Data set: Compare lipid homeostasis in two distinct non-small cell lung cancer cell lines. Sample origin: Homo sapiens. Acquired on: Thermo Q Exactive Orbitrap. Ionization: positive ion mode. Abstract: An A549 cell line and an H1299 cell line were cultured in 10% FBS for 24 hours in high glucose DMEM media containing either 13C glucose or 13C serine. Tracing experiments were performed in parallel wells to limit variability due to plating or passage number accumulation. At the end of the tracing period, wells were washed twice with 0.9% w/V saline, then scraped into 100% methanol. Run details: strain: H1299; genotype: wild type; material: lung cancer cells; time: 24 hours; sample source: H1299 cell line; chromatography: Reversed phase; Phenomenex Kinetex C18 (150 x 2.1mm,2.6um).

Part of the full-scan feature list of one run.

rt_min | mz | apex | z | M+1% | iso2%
11.89 | 628.5281 | 2.0e7 | 1 | 42 | 26
11.89 | 888.5580 | 8.9e6 | 1 | 44 | 26
11.89 | 625.5183 | 8.8e6 | 1 | 46 | 28
11.89 | 905.5844 | 6.9e6 | 1 | 48 | 29
11.89 | 813.7696 | 3.6e6 | 1 | 56 | -
11.89 | 885.5480 | 3.5e6 | 1 | 45 | 29
11.93 | 753.5427 | 8.0e6 | 1 | 43 | 11
11.97 | 678.5062 | 7.2e6 | 1 | 38 | 19
11.97 | 688.5395 | 6.6e6 | - | - | -
11.97 | 691.5495 | 6.5e6 | - | - | -
11.97 | 689.5429 | 6.5e6 | - | - | -
11.97 | 690.5462 | 5.9e6 | - | - | -
11.97 | 693.5562 | 5.7e6 | - | - | -
11.97 | 697.5695 | 5.5e6 | - | - | -
11.97 | 687.5363 | 5.5e6 | - | - | -
11.97 | 686.5329 | 5.5e6 | - | - | -
11.97 | 699.5761 | 5.3e6 | 1 | 63 | 75
11.97 | 695.5629 | 5.1e6 | - | - | -
11.97 | 692.5528 | 4.9e6 | - | - | -
11.97 | 696.5661 | 4.8e6 | - | - | -
11.97 | 694.5595 | 4.6e6 | - | - | -
11.97 | 698.5727 | 4.3e6 | - | - | -
11.97 | 684.5263 | 3.6e6 | - | - | -
11.97 | 855.6524 | 1.1e7 | 1 | 49 | 13
11.97 | 877.6342 | 3.8e6 | 1 | 50 | 13
12.00 | 568.5340 | 1.7e7 | 1 | 39 | 8
12.07 | 709.5854 | 6.2e6 | - | - | -
12.07 | 707.5786 | 3.8e6 | 1 | 60 | -
12.08 | 710.6143 | 8.3e7 | 1 | 43 | 10
12.08 | 701.5587 | 4.5e7 | 1 | 45 | 12
12.08 | 711.5938 | 6.3e6 | 1 | 52 | 89
12.08 | 732.5963 | 4.3e6 | 1 | 44 | 10
12.10 | 1033.7333 | 5.9e6 | 1 | 53 | 16
12.12 | 1024.6771 | 8.7e6 | 1 | 61 | 20
12.12 | 1042.7373 | 3.9e6 | 1 | 41 | 21
12.17 | 725.5916 | 8.1e6 | 1 | 73 | 91
12.17 | 724.5882 | 6.4e6 | - | - | -
12.17 | 729.6050 | 6.2e6 | 1 | 46 | 44
12.17 | 596.5818 | 4.9e6 | 1 | 50 | -
12.17 | 602.6019 | 3.4e6 | - | - | -
12.18 | 580.5285 | 1.8e7 | 1 | 42 | -
12.18 | 715.5584 | 1.6e7 | - | - | -
12.18 | 717.5650 | 1.5e7 | 1 | 61 | 83
12.18 | 590.5619 | 1.5e7 | 1 | 55 | -
12.18 | 592.5685 | 1.4e7 | 1 | 49 | -
12.18 | 714.5552 | 1.3e7 | - | - | -
12.18 | 716.5617 | 1.2e7 | - | - | -
12.18 | 704.5219 | 1.2e7 | 1 | 44 | 23
12.18 | 713.5519 | 1.1e7 | - | - | -
12.18 | 588.5552 | 1.0e7 | - | - | -
12.18 | 707.5320 | 1.0e7 | 1 | 55 | 39
12.18 | 712.5485 | 9.7e6 | - | - | -
12.18 | 594.5752 | 9.2e6 | 1 | 46 | -
12.18 | 721.5783 | 8.7e6 | 1 | 72 | 86
12.18 | 589.5585 | 8.1e6 | - | - | -
12.18 | 711.5453 | 6.6e6 | - | - | -
12.18 | 710.5422 | 6.5e6 | - | - | -
12.18 | 586.5485 | 6.3e6 | - | - | -
12.18 | 582.5350 | 6.1e6 | 1 | 41 | -
12.18 | 587.5519 | 5.6e6 | - | - | -
12.18 | 600.5952 | 4.0e6 | - | - | -
12.18 | 840.5580 | 3.7e6 | 1 | 53 | 34
12.19 | 577.5185 | 7.8e6 | 1 | 41 | 26
12.25 | 775.5708 | 4.4e6 | 1 | 70 | 73
12.25 | 774.5675 | 4.3e6 | - | - | -
12.25 | 772.5609 | 4.2e6 | - | - | -
12.26 | 689.5587 | 3.3e7 | 1 | 42 | 11
12.26 | 762.5273 | 2.3e7 | 1 | 47 | 20
12.26 | 765.5373 | 7.4e6 | 1 | 52 | 31
12.26 | 773.5641 | 4.1e6 | - | - | -
12.26 | 699.5919 | 4.0e6 | 1 | 51 | 76
12.26 | 697.5853 | 3.4e6 | 1 | 60 | -
12.31 | 606.5442 | 2.3e7 | 1 | 42 | -
12.31 | 693.5997 | 1.6e7 | 1 | 40 | 9
12.31 | 608.5508 | 9.8e6 | 1 | 35 | 23
12.31 | 675.5892 | 7.0e6 | 1 | 38 | 10
12.31 | 618.5842 | 5.7e6 | 1 | 50 | -
12.31 | 616.5776 | 5.2e6 | - | - | -
12.31 | 620.5907 | 4.4e6 | 1 | 47 | -
12.31 | 614.5708 | 3.8e6 | - | - | -
12.31 | 617.5809 | 3.6e6 | - | - | -
12.31 | 603.5342 | 7.2e6 | 1 | 40 | -
12.31 | 866.5739 | 5.8e6 | 1 | 49 | 44
12.31 | 883.6004 | 3.6e6 | - | - | -
12.34 | 750.6043 | 5.9e6 | - | - | -
12.35 | 747.5943 | 9.8e6 | 1 | 62 | 74
12.35 | 753.6143 | 7.5e6 | 1 | 74 | 87
12.35 | 751.6076 | 7.2e6 | - | - | -
12.35 | 757.6277 | 4.6e6 | 1 | 45 | 52
12.36 | 733.5476 | 1.9e7 | 1 | 45 | 24
12.36 | 743.5810 | 1.6e7 | 1 | 69 | 91
12.36 | 742.5777 | 1.2e7 | - | - | -
12.36 | 740.5710 | 1.0e7 | - | - | -
12.36 | 739.5678 | 8.9e6 | - | - | -
12.36 | 752.6110 | 5.7e6 | - | - | -
12.36 | 737.5610 | 4.5e6 | - | - | -
12.37 | 741.5744 | 1.4e7 | - | - | -
12.37 | 692.5216 | 4.5e6 | 1 | 44 | 19
12.39 | 862.6245 | 2.2e7 | 1 | 49 | 15
12.39 | 874.6647 | 1.4e7 | 1 | 42 | 20
12.39 | 868.6445 | 7.4e6 | 1 | 45 | 15
12.39 | 791.5530 | 6.5e6 | 1 | 47 | 35
12.39 | 884.6982 | 4.9e6 | 1 | 48 | 66
12.39 | 882.6914 | 4.3e6 | 1 | 64 | -
12.40 | 531.4071 | 6.5e6 | 1 | 34 | 6
12.40 | 736.5577 | 4.1e6 | - | - | -
12.41 | 730.5377 | 1.9e7 | 1 | 43 | 18
12.41 | 887.5640 | 1.5e7 | 1 | 53 | 37
12.41 | 907.6004 | 1.2e7 | 1 | 52 | 37
12.41 | 904.5906 | 1.1e7 | 1 | 56 | 37
12.41 | 639.5741 | 1.1e7 | - | - | -
12.41 | 642.5841 | 1.1e7 | 1 | 64 | 63
12.41 | 636.5640 | 6.6e6 | - | - | -
12.41 | 900.6070 | 4.6e6 | 1 | 83 | 90
12.41 | 899.6041 | 4.0e6 | - | - | -
12.41 | 898.6008 | 3.9e6 | - | - | -
12.41 | 917.6337 | 3.4e6 | 1 | 82 | 82
12.42 | 627.5343 | 4.2e7 | 1 | 49 | 33
12.42 | 630.5441 | 4.0e7 | 1 | 45 | 37
12.42 | 890.5740 | 1.5e7 | 1 | 51 | 40
12.42 | 640.5774 | 1.2e7 | - | - | -
12.42 | 641.5808 | 9.2e6 | - | - | -
12.42 | 638.5707 | 8.9e6 | - | - | -
12.42 | 637.5674 | 8.7e6 | - | - | -
12.42 | 738.5644 | 6.9e6 | - | - | -
12.42 | 635.5606 | 5.7e6 | - | - | -
12.42 | 897.5976 | 3.8e6 | - | - | -
12.43 | 805.5743 | 6.0e6 | 1 | 44 | 11
12.43 | 754.5373 | 4.8e6 | 1 | 49 | 16
12.45 | 620.5657 | 1.4e7 | 1 | 42 | 11
12.45 | 809.6055 | 4.2e6 | 1 | 50 | 13
12.46 | 836.5432 | 9.0e6 | 1 | 53 | -
12.46 | 790.5495 | 3.8e6 | - | - | -
12.48 | 788.5431 | 1.6e7 | - | - | -
12.51 | 789.5465 | 7.6e6 | - | - | -
12.51 | 597.5689 | 6.9e6 | - | - | -
12.52 | 812.5433 | 9.6e6 | 1 | 48 | 17
12.52 | 804.5534 | 9.1e6 | 1 | 47 | 17
12.52 | 807.5634 | 9.1e6 | - | - | -
12.53 | 516.4254 | 5.5e6 | 1 | 29 | 4
12.53 | 817.5970 | 3.4e6 | 1 | 71 | 85
12.54 | 808.5679 | 7.8e6 | 1 | 43 | 21
12.54 | 730.5772 | 3.5e6 | - | - | -
12.55 | 729.5743 | 4.1e6 | - | - | -
12.55 | 728.5708 | 3.9e6 | - | - | -
12.56 | 718.5375 | 1.1e7 | 1 | 38 | 18
12.56 | 721.5477 | 6.5e6 | 1 | 46 | 20
12.56 | 731.5807 | 3.8e6 | 1 | 64 | 66
12.59 | 783.5631 | 1.1e7 | 1 | 49 | 20
12.59 | 782.5774 | 4.8e6 | - | - | -
12.59 | 793.5964 | 4.1e6 | 1 | 66 | 71
12.59 | 791.5897 | 4.0e6 | - | - | -
12.59 | 723.5684 | 5.6e7 | 1 | 45 | 10
12.60 | 768.5932 | 3.5e6 | - | - | -
12.61 | 756.5528 | 1.4e7 | 1 | 44 | 17
12.61 | 759.5628 | 1.2e7 | 1 | 43 | 18
12.61 | 781.5739 | 1.1e7 | - | - | -
12.61 | 776.5425 | 6.0e6 | - | - | -
12.61 | 769.5966 | 4.0e6 | 1 | 62 | 75
12.61 | 767.5897 | 3.8e6 | - | - | -
12.63 | 596.5651 | 2.3e7 | 1 | 38 | 7
12.63 | 785.6050 | 3.7e6 | 1 | 45 | 10
12.64 | 681.5217 | 1.2e7 | 1 | 36 | 8
12.64 | 724.6435 | 6.5e6 | - | - | -
12.64 | 738.5053 | 5.0e6 | 1 | 40 | 15
12.65 | 703.5746 | 4.6e8 | 1 | 45 | -
12.65 | 713.6071 | 6.6e7 | - | - | -
12.65 | 709.5939 | 4.0e7 | 1 | 58 | -
12.65 | 712.6039 | 3.4e7 | - | - | -
12.65 | 717.6203 | 2.9e7 | 1 | 42 | 51
12.65 | 707.5872 | 2.1e7 | 1 | 57 | -
12.65 | 721.6334 | 1.1e7 | 1 | 66 | 101
12.65 | 725.5556 | 1.1e7 | 1 | 48 | -
12.65 | 725.6468 | 1.0e7 | 1 | 47 | -
12.65 | 629.5497 | 4.4e6 | - | - | -
12.65 | 632.5597 | 3.7e6 | - | - | -
12.65 | 838.5587 | 3.5e6 | - | - | -
12.65 | 729.6602 | 3.4e6 | 1 | 36 | 39
12.67 | 705.5803 | 6.1e7 | - | - | -
12.67 | 711.6005 | 5.9e7 | - | - | -
12.67 | 715.6138 | 5.3e7 | 1 | 46 | -
12.67 | 714.6106 | 3.3e7 | - | - | -
12.67 | 720.6307 | 7.9e6 | - | - | -
12.67 | 727.6534 | 7.2e6 | - | - | -
12.71 | 706.5885 | 2.3e7 | - | - | -
12.71 | 646.5809 | 4.1e6 | 1 | 50 | 12
12.71 | 696.6087 | 3.4e6 | 1 | 58 | 108
12.72 | 700.5725 | 1.5e7 | 1 | 42 | 10
12.72 | 688.5813 | 9.5e6 | 1 | 38 | 15
12.72 | 854.5686 | 6.0e6 | 1 | 54 | 19
12.72 | 682.5610 | 5.5e6 | 1 | 48 | 17
12.73 | 747.5630 | 7.2e6 | 1 | 39 | 24
12.75 | 791.5898 | 4.7e6 | - | - | -
12.76 | 706.5381 | 6.7e7 | 1 | 43 | 18
12.76 | 716.5712 | 4.8e7 | - | - | -
12.76 | 717.5745 | 4.6e7 | - | - | -
12.76 | 718.5777 | 4.5e7 | - | - | -
12.76 | 719.5810 | 4.3e7 | - | - | -
12.76 | 714.5647 | 4.1e7 | - | - | -
12.76 | 715.5680 | 3.8e7 | - | - | -
